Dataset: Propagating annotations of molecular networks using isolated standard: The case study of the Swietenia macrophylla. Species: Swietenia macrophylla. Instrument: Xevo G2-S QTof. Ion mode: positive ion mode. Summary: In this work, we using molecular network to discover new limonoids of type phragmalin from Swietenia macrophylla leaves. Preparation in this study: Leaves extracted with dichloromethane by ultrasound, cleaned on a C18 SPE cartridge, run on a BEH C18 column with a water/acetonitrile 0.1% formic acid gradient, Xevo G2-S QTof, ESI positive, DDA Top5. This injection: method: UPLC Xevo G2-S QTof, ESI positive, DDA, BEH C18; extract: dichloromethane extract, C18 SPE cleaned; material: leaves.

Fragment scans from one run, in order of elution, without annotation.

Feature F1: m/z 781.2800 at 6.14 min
m/z | intensity
:--- | :---
479.1712 | 1
539.1896 | 1
661.2314 | 1
679.2425 | 2
680.2434 | 1
703.2404 | 47
704.2426 | 11
705.2459 | 2
721.2513 | 8
722.2546 | 2
723.2548 | 1
741.2764 | 1
765.2813 | 1
781.2738 | 100

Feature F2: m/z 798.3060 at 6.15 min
m/z | intensity
:--- | :---
365.1385 | 3
433.1705 | 3
434.1668 | 3
479.1699 | 10
487.1752 | 8
511.1592 | 3
521.1800 | 9
523.1900 | 5
539.1941 | 13
583.1943 | 7
583.2131 | 3
601.2031 | 19
602.2075 | 4
615.2056 | 3
615.2283 | 5
616.2208 | 4
619.2147 | 7
643.2169 | 8
661.2335 | 11
662.2344 | 3
679.2399 | 10
679.2546 | 4
680.2433 | 5
703.2391 | 100
704.2426 | 34
705.2434 | 6
721.2542 | 8
781.2713 | 14

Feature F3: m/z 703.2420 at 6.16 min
m/z | intensity
:--- | :---
277.1165 | 56
299.1401 | 44
305.1155 | 87
313.1171 | 51
323.1293 | 45
327.1322 | 74
329.1526 | 47
337.1240 | 38
337.1416 | 77
345.1132 | 50
346.1506 | 47
373.1450 | 100
383.1323 | 43
385.1409 | 50
387.1638 | 42
401.1398 | 55
405.1599 | 52
415.1429 | 39
419.1472 | 76
433.1634 | 71
443.1478 | 41
447.1390 | 41
451.1714 | 62
461.1553 | 70
479.1750 | 43
489.2061 | 47
583.2021 | 58
601.2083 | 62

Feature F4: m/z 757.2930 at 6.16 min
m/z | intensity
:--- | :---
235.1097 | 81
249.1277 | 60
251.1032 | 52
259.1072 | 44
261.1231 | 52
263.1056 | 100
277.1182 | 66
281.1184 | 43
293.1133 | 53
303.0962 | 45
305.1143 | 53
309.1132 | 61
313.1216 | 53
313.1464 | 49
315.1349 | 42
323.1206 | 63
327.1340 | 74
331.1278 | 75
337.1306 | 53
341.1183 | 66
345.1463 | 59
355.1215 | 44
355.1480 | 57
359.1238 | 60
373.1402 | 85
383.1306 | 44
401.1315 | 80
419.1472 | 80

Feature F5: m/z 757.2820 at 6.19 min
m/z | intensity
:--- | :---
697.2513 | 5
698.2585 | 2
738.2883 | 4
739.2950 | 2
757.2769 | 100

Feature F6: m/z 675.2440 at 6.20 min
m/z | intensity
:--- | :---
323.1239 | 5
331.1335 | 9
345.1445 | 13
355.1520 | 6
367.1158 | 4
373.1418 | 12
383.1519 | 5
401.1362 | 28
402.1382 | 8
415.1518 | 57
416.1567 | 15
429.1321 | 7
433.1615 | 8
461.1591 | 20
479.1694 | 35
480.1703 | 6
481.1795 | 6
485.2191 | 13
505.1843 | 14
555.1965 | 8
581.2359 | 4
583.1938 | 24
601.2077 | 30
602.1973 | 8
619.2172 | 12
620.2299 | 6
641.2603 | 14
675.2450 | 100

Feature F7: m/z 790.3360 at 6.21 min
m/z | intensity
:--- | :---
293.1112 | 18
321.1083 | 25
335.1252 | 14
349.1037 | 17
353.1353 | 31
371.1469 | 15
381.1320 | 100
382.1344 | 17
399.1329 | 20
427.1118 | 21
431.1506 | 21
445.1265 | 26
449.1479 | 15
453.1915 | 13
459.1409 | 23
463.1709 | 21
477.1530 | 59
478.1607 | 17
481.1844 | 64
482.1835 | 15
495.1628 | 17
499.1950 | 18
555.1801 | 31
555.1958 | 22
556.1878 | 14
577.2136 | 20
595.2181 | 19
737.2830 | 37

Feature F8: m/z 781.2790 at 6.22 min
m/z | intensity
:--- | :---
237.0841 | 85
243.1023 | 42
263.1001 | 43
263.1103 | 51
305.1077 | 44
317.1125 | 42
337.1408 | 47
352.1163 | 57
359.1243 | 57
369.1567 | 45
373.1457 | 100
389.1443 | 41
391.1398 | 51
401.1333 | 50
415.1468 | 64
419.1472 | 75
482.1565 | 46
503.1959 | 53
505.2035 | 43
511.1853 | 66
524.2065 | 47
544.1979 | 42
602.2154 | 48
603.1760 | 45
604.1741 | 48
625.2311 | 60
680.2684 | 72
781.2900 | 49

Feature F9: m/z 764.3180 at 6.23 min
m/z | intensity
:--- | :---
183.0784 | 23
209.1352 | 32
235.1077 | 35
237.1299 | 31
238.1282 | 37
261.1249 | 44
263.1084 | 22
264.1064 | 23
265.1210 | 90
273.1272 | 21
279.1364 | 100
283.1270 | 29
289.1126 | 20
289.1239 | 28
291.1245 | 25
293.1169 | 27
293.1493 | 23
301.1145 | 27
307.1327 | 37
313.1232 | 26
323.1194 | 35
327.1344 | 32
339.1510 | 25
341.1234 | 24
355.1437 | 21
359.1199 | 48
361.1434 | 23
419.1462 | 27

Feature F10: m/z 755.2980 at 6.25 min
m/z | intensity
:--- | :---
677.2612 | 1
697.2488 | 3
737.2833 | 22
738.2866 | 6
739.2898 | 1
755.2943 | 100

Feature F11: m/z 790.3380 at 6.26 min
m/z | intensity
:--- | :---
381.1322 | 2
477.1525 | 2
481.1856 | 2
493.1495 | 1
495.1664 | 1
499.1932 | 1
537.1729 | 2
555.1847 | 5
563.2265 | 1
577.2059 | 3
578.2079 | 1
581.2320 | 1
595.2178 | 3
613.2262 | 2
633.2007 | 1
637.2297 | 2
655.2372 | 4
677.2589 | 5
678.2624 | 2
715.2390 | 3
737.2836 | 100
738.2851 | 22
739.2918 | 4
755.2940 | 30
756.2943 | 11
757.3048 | 1
773.3021 | 1
775.2668 | 3

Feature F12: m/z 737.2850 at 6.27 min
m/z | intensity
:--- | :---
265.1228 | 40
293.1176 | 61
303.1020 | 43
321.0997 | 31
321.1108 | 100
329.1147 | 39
331.0959 | 33
335.1271 | 74
335.1371 | 25
337.1411 | 25
339.1097 | 25
349.1016 | 28
353.1365 | 43
359.1227 | 25
363.1174 | 25
375.1555 | 25
381.1325 | 84
383.1244 | 25
385.1543 | 45
403.1723 | 26
427.1162 | 53
445.1253 | 62
445.1653 | 40
445.1860 | 26
477.1581 | 30
481.1797 | 37
525.1975 | 90
525.2144 | 57

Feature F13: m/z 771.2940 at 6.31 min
m/z | intensity
:--- | :---
693.2443 | 1
693.2634 | 1
753.2780 | 13
754.2821 | 5
755.2882 | 1
771.2891 | 100

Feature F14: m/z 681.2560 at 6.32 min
m/z | intensity
:--- | :---
337.1428 | 9
345.1469 | 8
355.1284 | 8
373.1411 | 9
383.1482 | 12
387.1589 | 7
401.1370 | 15
415.1524 | 20
417.1689 | 10
419.1443 | 12
433.1617 | 37
434.1671 | 11
443.1482 | 9
447.1453 | 7
451.1700 | 11
461.1599 | 26
462.1590 | 8
479.1680 | 53
480.1751 | 10
493.1697 | 7
493.1905 | 10
521.1747 | 11
539.1891 | 27
561.2131 | 40
579.2217 | 100
580.2277 | 18
639.2388 | 10
681.2540 | 8

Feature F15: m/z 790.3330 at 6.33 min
m/z | intensity
:--- | :---
279.1362 | 21
307.1316 | 21
321.1135 | 25
335.0879 | 25
349.1092 | 20
381.1281 | 100
383.1329 | 20
383.1456 | 50
401.1333 | 29
415.1409 | 19
433.1223 | 30
435.1389 | 32
449.1480 | 19
449.1673 | 22
450.1542 | 27
453.1346 | 24
465.1503 | 36
469.1523 | 29
477.1582 | 26
479.1379 | 55
481.1903 | 40
483.1590 | 26
493.1481 | 26
493.1833 | 24
511.1570 | 29
511.1803 | 19
537.1575 | 22
555.1754 | 30

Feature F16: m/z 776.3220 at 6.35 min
m/z | intensity
:--- | :---
209.0548 | 38
225.0910 | 34
249.1281 | 58
259.1067 | 38
263.1048 | 67
271.0959 | 34
277.1175 | 100
285.1252 | 33
289.1230 | 45
291.1022 | 35
295.1355 | 38
309.1369 | 33
313.1150 | 42
314.1283 | 39
315.0993 | 43
323.1282 | 48
327.1347 | 88
331.1332 | 68
342.1273 | 44
345.1364 | 40
355.1225 | 34
355.1365 | 70
359.1257 | 56
360.1326 | 42
373.1393 | 85
383.1269 | 52
401.1387 | 40
433.1616 | 36

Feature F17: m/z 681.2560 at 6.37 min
m/z | intensity
:--- | :---
337.1467 | 8
373.1400 | 12
383.1434 | 8
387.1204 | 6
401.1360 | 12
405.1689 | 11
415.1522 | 16
416.1553 | 6
419.1465 | 7
429.1302 | 8
433.1614 | 30
434.1667 | 7
451.1727 | 8
461.1566 | 36
462.1640 | 9
479.1689 | 38
480.1719 | 7
493.1801 | 9
493.1948 | 6
521.1791 | 10
535.2331 | 9
539.1914 | 21
543.2082 | 7
561.2117 | 45
579.2219 | 100
580.2259 | 25
639.2437 | 8
681.2482 | 6

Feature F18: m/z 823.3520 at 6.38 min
m/z | intensity
:--- | :---
399.1443 | 19
407.1439 | 17
423.1376 | 14
433.1264 | 25
435.1390 | 17
447.1430 | 15
451.1362 | 45
452.1476 | 14
465.1564 | 34
469.1481 | 18
469.1846 | 14
479.1315 | 38
480.1374 | 14
483.1660 | 24
493.1486 | 97
494.1530 | 18
497.1419 | 21
501.1745 | 14
511.1619 | 100
512.1572 | 17
529.1703 | 45
561.1797 | 21
565.2087 | 15
571.1790 | 15
589.1973 | 21
593.2038 | 22
671.2328 | 42
755.2943 | 33

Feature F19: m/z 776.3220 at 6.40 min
m/z | intensity
:--- | :---
228.0999 | 29
277.1202 | 55
291.0956 | 39
305.1139 | 57
333.1061 | 30
337.1398 | 46
341.1164 | 36
345.1471 | 29
355.1368 | 42
355.1559 | 30
356.1320 | 31
357.1426 | 42
359.1256 | 46
363.1545 | 31
370.1398 | 50
373.1393 | 60
374.1388 | 62
383.1414 | 37
388.1562 | 35
401.1363 | 41
416.1527 | 50
419.1457 | 54
433.1596 | 100
434.1660 | 48
443.1483 | 28
451.1728 | 39
462.1570 | 56
479.1711 | 44

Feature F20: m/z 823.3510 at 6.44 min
m/z | intensity
:--- | :---
479.1340 | 2
493.1481 | 4
511.1595 | 9
512.1624 | 2
529.1711 | 7
543.1840 | 2
571.1835 | 2
589.1891 | 2
593.2022 | 3
603.2013 | 2
611.2148 | 4
653.2234 | 11
654.2263 | 3
671.2350 | 32
672.2368 | 9
673.2451 | 3
685.2523 | 5
689.2450 | 7
690.2469 | 2
755.2938 | 16
756.2976 | 4
773.3040 | 100
774.3080 | 26
775.3080 | 3
787.3204 | 5
788.3223 | 1
805.3307 | 12
806.3345 | 4

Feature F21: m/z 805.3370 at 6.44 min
m/z | intensity
:--- | :---
365.1383 | 12
377.1386 | 15
405.1319 | 20
407.1435 | 17
409.1468 | 12
421.1640 | 13
423.1414 | 17
433.1284 | 24
435.1431 | 16
451.1321 | 35
461.1211 | 15
465.1516 | 32
466.1526 | 13
469.1469 | 13
475.1378 | 13
479.1331 | 22
483.1638 | 26
493.1484 | 100
494.1451 | 21
497.1809 | 18
511.1550 | 53
512.1553 | 14
525.1724 | 20
529.1672 | 18
543.1872 | 17
593.1998 | 23
653.2235 | 16
671.2328 | 26

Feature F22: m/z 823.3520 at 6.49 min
m/z | intensity
:--- | :---
479.1344 | 2
493.1461 | 8
511.1588 | 11
525.1751 | 3
529.1714 | 11
543.1848 | 3
571.1810 | 4
589.1981 | 3
593.2057 | 3
603.2050 | 3
611.2085 | 8
653.2216 | 16
654.2325 | 3
671.2346 | 42
672.2382 | 11
673.2520 | 5
685.2556 | 5
689.2476 | 8
713.2763 | 3
755.2916 | 16
756.2972 | 5
773.3046 | 100
774.3085 | 24
775.3088 | 4
787.3170 | 8
788.3231 | 3
805.3333 | 17
806.3298 | 6

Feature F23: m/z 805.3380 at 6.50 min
m/z | intensity
:--- | :---
323.1231 | 26
365.1337 | 22
383.1426 | 17
405.1379 | 18
409.1606 | 19
433.1268 | 29
439.1715 | 33
451.1301 | 45
465.1512 | 40
465.1706 | 22
471.1795 | 22
471.1982 | 51
479.1239 | 38
479.1465 | 21
483.1644 | 20
493.1248 | 19
493.1499 | 75
494.1465 | 20
497.1764 | 29
511.1594 | 50
525.1758 | 23
529.1769 | 45
615.2462 | 100
616.2439 | 43
653.2310 | 21
671.2336 | 69
672.2419 | 21
755.2919 | 19

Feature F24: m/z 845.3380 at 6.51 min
m/z | intensity
:--- | :---
277.1132 | 53
301.1203 | 63
317.1123 | 58
333.1399 | 52
335.1229 | 47
347.1205 | 98
349.1474 | 51
365.1393 | 84
377.1342 | 70
387.1156 | 44
389.1328 | 62
391.1130 | 66
395.1466 | 54
405.1246 | 60
407.1401 | 55
409.1310 | 41
419.1127 | 58
423.1446 | 84
433.1282 | 100
435.1436 | 65
451.1345 | 77
461.1228 | 55
469.1469 | 78
479.1320 | 73
483.1635 | 67
493.1496 | 81
497.1363 | 50
511.1657 | 43

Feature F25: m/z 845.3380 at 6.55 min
m/z | intensity
:--- | :---
479.1321 | 6
493.1529 | 7
511.1588 | 19
525.1743 | 6
529.1712 | 20
543.1812 | 9
553.1718 | 6
571.1887 | 9
589.1862 | 5
589.2031 | 5
615.1943 | 5
633.1978 | 12
675.2120 | 24
676.2129 | 9
693.2182 | 84
694.2126 | 8
694.2285 | 17
695.2280 | 7
711.2289 | 21
777.2783 | 31
778.2783 | 13
795.2868 | 100
796.2915 | 31
797.2878 | 6
809.3026 | 7
827.3167 | 23
828.3221 | 9
845.3289 | 11

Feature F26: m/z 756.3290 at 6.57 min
m/z | intensity
:--- | :---
249.1245 | 26
259.1137 | 25
277.1162 | 51
281.1098 | 31
287.1050 | 31
295.1311 | 35
305.1132 | 53
309.1445 | 43
320.1321 | 25
323.1277 | 33
328.1310 | 50
333.1092 | 35
337.1398 | 72
342.1494 | 28
360.1627 | 27
370.1444 | 61
372.1604 | 32
380.1241 | 31
383.1462 | 27
388.1516 | 100
398.1372 | 39
400.1526 | 34
416.1498 | 50
434.1522 | 30
444.1441 | 34
448.1750 | 73
476.1763 | 45
512.1942 | 26

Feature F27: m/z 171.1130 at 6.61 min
m/z | intensity
:--- | :---
89.9390 | 30
89.9455 | 27
96.9617 | 29
112.9549 | 33
116.8482 | 31
127.0568 | 34
128.0593 | 29
140.0444 | 26
141.0685 | 100
142.0721 | 67
145.0837 | 29
146.0946 | 29
156.0699 | 26
156.0891 | 34
157.0567 | 51
158.0751 | 27
169.0741 | 64
169.0938 | 40

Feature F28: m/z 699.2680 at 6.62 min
m/z | intensity
:--- | :---
265.1217 | 69
279.1357 | 23
297.1477 | 32
307.1355 | 33
325.1429 | 33
335.1270 | 28
339.1554 | 58
340.1628 | 21
357.1416 | 100
357.1659 | 38
359.1651 | 36
361.1451 | 26
367.1475 | 34
375.1546 | 49
385.1593 | 54
386.1645 | 21
403.1503 | 53
417.1656 | 64
418.1726 | 26
435.1729 | 52
437.1913 | 24
445.1677 | 35
463.1747 | 78
464.1789 | 22
481.1863 | 60
483.2025 | 21
561.2095 | 26
579.2186 | 48

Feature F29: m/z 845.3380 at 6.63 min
m/z | intensity
:--- | :---
257.0752 | 26
313.1493 | 28
318.1223 | 36
319.1298 | 29
321.1062 | 34
323.1264 | 26
331.1325 | 32
335.1264 | 56
336.1352 | 27
337.1387 | 28
347.1230 | 32
355.1354 | 29
365.1387 | 45
377.1449 | 27
379.1528 | 29
381.1312 | 33
387.1194 | 32
409.1237 | 37
423.1378 | 49
433.1261 | 58
451.1390 | 100
465.1572 | 32
469.1432 | 32
479.1355 | 68
493.1474 | 28
511.1568 | 72
512.1630 | 27
529.1691 | 36

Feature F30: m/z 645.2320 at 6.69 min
m/z | intensity
:--- | :---
105.0315 | 13
237.1177 | 12
237.1273 | 13
251.1435 | 12
261.1237 | 41
265.1198 | 49
273.1259 | 18
279.1354 | 100
280.1429 | 21
287.1005 | 14
287.1479 | 15
289.1199 | 44
291.1386 | 13
293.1151 | 28
307.1325 | 43
317.1106 | 15
321.1450 | 19
325.1417 | 13
329.1512 | 26
339.1357 | 21
339.1584 | 30
343.1366 | 12
349.1431 | 34
357.1474 | 30
361.1453 | 20
367.1537 | 16
375.1583 | 20
403.1500 | 12

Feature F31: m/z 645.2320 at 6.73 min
m/z | intensity
:--- | :---
105.0316 | 15
265.1207 | 21
279.1366 | 45
289.1217 | 38
293.1154 | 38
307.1310 | 37
315.1338 | 13
317.1155 | 16
335.1212 | 14
339.1570 | 58
343.1294 | 16
349.1407 | 64
357.1459 | 35
359.1634 | 17
361.1412 | 14
367.1523 | 100
368.1564 | 15
375.1553 | 25
385.1497 | 17
387.1549 | 15
403.1563 | 28
417.1674 | 13
431.1461 | 16
435.1736 | 23
443.1831 | 18
453.1659 | 12
463.1729 | 24
481.1883 | 14

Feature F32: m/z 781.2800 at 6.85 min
m/z | intensity
:--- | :---
105.0326 | 11
345.1117 | 14
347.1263 | 11
355.1559 | 12
365.1342 | 16
383.1426 | 18
391.1143 | 17
392.1163 | 15
395.1464 | 16
405.1390 | 12
423.1471 | 11
431.1481 | 14
433.1270 | 51
434.1339 | 24
449.1523 | 11
451.1401 | 17
459.1779 | 100
460.1812 | 18
487.1717 | 43
488.1728 | 24
488.1835 | 11
493.1505 | 23
505.1828 | 13
511.1661 | 15
573.1729 | 11
591.1807 | 38
592.1890 | 12
781.2720 | 30

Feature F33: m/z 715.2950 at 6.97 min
m/z | intensity
:--- | :---
155.0699 | 45
195.0999 | 47
213.0882 | 48
239.1035 | 59
241.0881 | 57
251.1402 | 37
277.1281 | 65
279.1356 | 95
305.1119 | 41
307.1225 | 52
309.1131 | 38
317.1125 | 35
321.1475 | 39
325.1382 | 57
331.1303 | 50
335.1273 | 62
341.1116 | 64
349.1364 | 48
353.1317 | 39
357.1738 | 36
367.1473 | 42
385.1602 | 48
391.1512 | 49
393.1302 | 35
401.1411 | 66
403.1755 | 100
419.1504 | 44
479.1655 | 36

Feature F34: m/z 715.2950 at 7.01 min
m/z | intensity
:--- | :---
417.1284 | 19
419.1506 | 19
435.1385 | 17
437.1558 | 19
445.1849 | 24
461.1573 | 34
463.1370 | 30
467.1738 | 19
477.1518 | 43
479.1679 | 82
480.1748 | 25
495.1627 | 100
496.1685 | 32
497.1800 | 25
503.2277 | 38
513.1769 | 29
539.1920 | 24
545.2333 | 24
577.2078 | 21
595.2233 | 23
597.2325 | 27
599.2274 | 18
613.2332 | 24
637.2280 | 23
655.2336 | 20
681.2916 | 47
697.2872 | 92
698.2915 | 36

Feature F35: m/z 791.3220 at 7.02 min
m/z | intensity
:--- | :---
361.1452 | 14
365.1287 | 15
387.1171 | 18
423.1533 | 19
433.1224 | 70
447.1462 | 16
451.1345 | 53
461.1199 | 34
462.1221 | 19
465.1505 | 50
467.1676 | 14
469.1453 | 15
475.1331 | 31
476.1375 | 20
479.1318 | 100
483.1663 | 22
493.1503 | 56
494.1439 | 22
495.1543 | 17
511.1604 | 61
511.1733 | 29
512.1556 | 26
553.1675 | 18
571.1740 | 32
571.1865 | 17
593.2010 | 23
671.2166 | 15
751.2737 | 17

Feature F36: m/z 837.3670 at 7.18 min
m/z | intensity
:--- | :---
465.1524 | 4
493.1497 | 7
507.1656 | 7
511.1608 | 12
525.1632 | 4
525.1777 | 11
529.1699 | 4
543.1852 | 25
544.1855 | 5
561.2006 | 8
585.1935 | 8
603.2080 | 33
604.2147 | 7
613.2310 | 4
625.2298 | 6
653.2255 | 6
685.2507 | 24
686.2543 | 6
687.2638 | 5
703.2536 | 7
705.2769 | 4
729.3206 | 5
755.2941 | 7
787.3203 | 100
788.3252 | 29
789.3275 | 6
801.3040 | 5
819.3419 | 9

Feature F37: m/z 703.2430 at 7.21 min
m/z | intensity
:--- | :---
249.1235 | 17
259.1133 | 14
263.1038 | 20
277.1198 | 65
278.1272 | 12
279.1349 | 10
287.1096 | 13
289.1207 | 12
295.1238 | 10
305.1154 | 100
306.1207 | 19
309.1437 | 10
313.1198 | 12
315.1012 | 22
319.1314 | 11
323.1207 | 13
333.1092 | 34
337.1381 | 47
345.1482 | 13
347.1207 | 23
355.1296 | 10
359.1188 | 10
365.1356 | 14
373.1437 | 19
401.1240 | 10
401.1363 | 12
415.1504 | 13
429.1297 | 10

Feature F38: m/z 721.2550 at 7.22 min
m/z | intensity
:--- | :---
105.0305 | 25
161.0567 | 21
183.0788 | 22
193.0992 | 23
207.1147 | 19
211.0743 | 24
221.1316 | 19
223.1069 | 24
235.1078 | 50
237.1256 | 28
249.1228 | 62
259.1107 | 34
263.1042 | 42
275.1036 | 34
277.1203 | 100
278.1225 | 37
284.1167 | 19
288.1100 | 21
289.1219 | 21
295.1302 | 23
299.1028 | 27
301.1192 | 20
305.1156 | 81
306.1203 | 22
313.1183 | 43
315.0992 | 24
327.1354 | 24
337.1176 | 21

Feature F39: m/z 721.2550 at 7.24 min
m/z | intensity
:--- | :---
337.1421 | 8
365.1360 | 24
401.1371 | 12
407.1476 | 5
419.1489 | 7
425.1581 | 15
429.1322 | 13
433.1644 | 11
443.1486 | 9
447.1424 | 9
451.1763 | 5
461.1583 | 100
462.1611 | 17
479.1692 | 60
480.1718 | 9
497.1800 | 12
521.1799 | 12
529.1852 | 9
539.1904 | 22
547.1973 | 11
565.2066 | 79
566.2092 | 16
607.2189 | 80
608.2219 | 17
643.2184 | 14
661.2278 | 20
662.2339 | 4
703.2404 | 11

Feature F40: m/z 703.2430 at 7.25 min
m/z | intensity
:--- | :---
277.1198 | 34
305.1148 | 100
306.1185 | 16
323.1261 | 10
333.1109 | 54
337.1411 | 86
338.1439 | 13
347.1262 | 44
355.1313 | 10
361.1059 | 10
365.1370 | 78
366.1390 | 10
373.1421 | 16
383.1261 | 16
401.1361 | 55
402.1406 | 12
407.1472 | 15
415.1532 | 15
419.1474 | 12
425.1564 | 36
429.1331 | 16
433.1627 | 19
441.1694 | 13
443.1493 | 18
461.1588 | 23
479.1700 | 11
497.1792 | 12
565.2060 | 23

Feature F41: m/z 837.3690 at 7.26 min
m/z | intensity
:--- | :---
305.1155 | 48
319.1334 | 53
323.1258 | 45
329.1151 | 68
333.1124 | 46
335.1249 | 67
337.1407 | 60
347.1253 | 100
349.1423 | 45
363.1180 | 52
365.1365 | 61
375.1240 | 44
377.1369 | 65
387.1166 | 49
405.1331 | 63
407.1478 | 45
415.1153 | 47
419.1432 | 44
423.1433 | 69
433.1231 | 59
437.1534 | 53
451.1385 | 72
465.1480 | 64
483.1662 | 72
493.1438 | 53
507.1676 | 48
511.1642 | 61
543.1866 | 45

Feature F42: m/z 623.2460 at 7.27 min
m/z | intensity
:--- | :---
197.0922 | 19
209.0947 | 24
222.1012 | 26
223.1086 | 39
233.0934 | 23
233.1288 | 24
235.1085 | 19
237.1264 | 56
246.1012 | 25
247.1064 | 24
248.1150 | 22
251.1429 | 23
261.0880 | 20
261.1243 | 54
263.1023 | 21
264.1172 | 20
265.1187 | 69
273.1230 | 33
275.1063 | 22
279.1350 | 100
285.1225 | 30
287.1358 | 21
289.1218 | 34
292.1093 | 22
293.1124 | 27
301.1209 | 24
307.1325 | 37
315.1362 | 19

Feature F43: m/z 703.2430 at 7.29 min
m/z | intensity
:--- | :---
461.1588 | 4
462.1608 | 1
479.1696 | 3
521.1805 | 1
539.1908 | 1
565.2046 | 1
607.2191 | 28
608.2222 | 6
609.2252 | 1
643.2195 | 4
644.2217 | 1
661.2301 | 2
662.2347 | 1
703.2421 | 100

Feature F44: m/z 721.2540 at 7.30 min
m/z | intensity
:--- | :---
337.1417 | 8
365.1366 | 22
401.1366 | 13
407.1473 | 4
419.1475 | 6
425.1584 | 14
429.1318 | 10
433.1626 | 10
443.1499 | 8
447.1425 | 8
451.1740 | 4
461.1588 | 100
462.1627 | 16
479.1697 | 58
480.1725 | 9
497.1802 | 11
521.1802 | 10
529.1855 | 7
539.1914 | 21
547.1969 | 12
565.2070 | 83
566.2111 | 13
607.2189 | 81
608.2220 | 17
643.2191 | 13
661.2299 | 17
662.2339 | 5
703.2419 | 10

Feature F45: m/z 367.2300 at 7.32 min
m/z | intensity
:--- | :---
145.0377 | 100
146.0413 | 7
153.0601 | 5
155.0827 | 3
166.0651 | 3
179.0816 | 3
189.0666 | 3
191.0841 | 5
194.1023 | 4
195.0733 | 3
195.0858 | 8
195.0937 | 4
197.0335 | 3
203.0771 | 3
203.0863 | 3
204.0892 | 2
207.0716 | 3
218.1056 | 3
221.0689 | 18
221.0942 | 7
222.0732 | 3
232.0830 | 6
234.0663 | 3
237.1306 | 2
238.0972 | 12
239.1034 | 3
249.0832 | 3
265.1143 | 3

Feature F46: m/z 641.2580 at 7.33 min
m/z | intensity
:--- | :---
165.0679 | 34
195.0755 | 41
207.1128 | 34
211.0752 | 28
223.1081 | 46
233.1257 | 36
235.1077 | 32
237.1272 | 44
247.1079 | 48
251.1428 | 45
259.1109 | 42
261.1239 | 53
263.1012 | 29
265.1203 | 65
267.0962 | 31
272.1187 | 28
279.0984 | 32
279.1361 | 100
283.1084 | 28
285.1285 | 31
287.1000 | 36
287.1378 | 51
289.1173 | 28
297.1233 | 32
315.1310 | 37
315.1434 | 51
333.1446 | 30
343.1324 | 35

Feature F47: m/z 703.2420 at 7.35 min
m/z | intensity
:--- | :---
461.1583 | 4
462.1616 | 1
479.1690 | 3
521.1799 | 1
539.1904 | 1
565.2052 | 1
607.2184 | 28
608.2213 | 6
643.2186 | 4
644.2211 | 1
661.2296 | 2
662.2336 | 1
663.2408 | 1
703.2413 | 100

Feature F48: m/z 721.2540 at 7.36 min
m/z | intensity
:--- | :---
337.1418 | 8
365.1358 | 22
383.1461 | 5
401.1364 | 12
407.1459 | 5
419.1471 | 6
425.1571 | 12
429.1326 | 11
433.1629 | 10
443.1475 | 9
447.1421 | 9
461.1585 | 100
462.1617 | 15
479.1693 | 53
480.1721 | 10
497.1788 | 12
521.1808 | 11
529.1844 | 8
539.1906 | 20
540.1945 | 4
547.1956 | 9
565.2065 | 78
566.2101 | 15
607.2183 | 80
608.2208 | 15
643.2188 | 11
661.2302 | 16
703.2388 | 11

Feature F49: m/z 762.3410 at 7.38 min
m/z | intensity
:--- | :---
253.0828 | 14
277.1219 | 16
295.0987 | 15
303.0825 | 18
331.1164 | 16
341.1041 | 24
345.1481 | 16
359.1135 | 35
369.0957 | 16
373.1423 | 20
383.1155 | 17
391.1514 | 22
395.1459 | 29
401.1356 | 19
419.1520 | 41
423.1418 | 57
437.1556 | 80
438.1598 | 22
447.1451 | 21
451.1742 | 20
453.1590 | 22
455.1700 | 22
465.1536 | 100
466.1575 | 20
469.1834 | 42
483.1614 | 26
497.1770 | 53
515.1900 | 28

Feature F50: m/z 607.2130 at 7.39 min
m/z | intensity
:--- | :---
105.0227 | 14
105.0344 | 12
207.1166 | 13
216.0876 | 12
217.0986 | 12
231.1115 | 13
234.1046 | 16
235.1011 | 25
239.0694 | 14
245.0979 | 16
247.0693 | 16
247.1086 | 14
249.1263 | 18
257.0770 | 21
259.1183 | 19
262.0964 | 23
263.1023 | 79
277.1065 | 15
277.1230 | 66
278.1227 | 27
279.1241 | 14
290.0986 | 14
291.1086 | 15
295.1267 | 19
301.0785 | 18
305.1131 | 100
306.1211 | 74
315.1025 | 20

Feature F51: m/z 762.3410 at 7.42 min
m/z | intensity
:--- | :---
411.1080 | 1
443.1305 | 3
465.1497 | 1
469.1865 | 1
483.1626 | 2
497.1791 | 18
498.1852 | 3
515.1907 | 32
516.1915 | 4
569.2354 | 1
597.2339 | 72
598.2369 | 14
599.2418 | 1
603.2401 | 1
657.2413 | 1
657.2606 | 3
658.2648 | 1
727.2993 | 67
728.3026 | 17
729.3100 | 2
762.3365 | 100
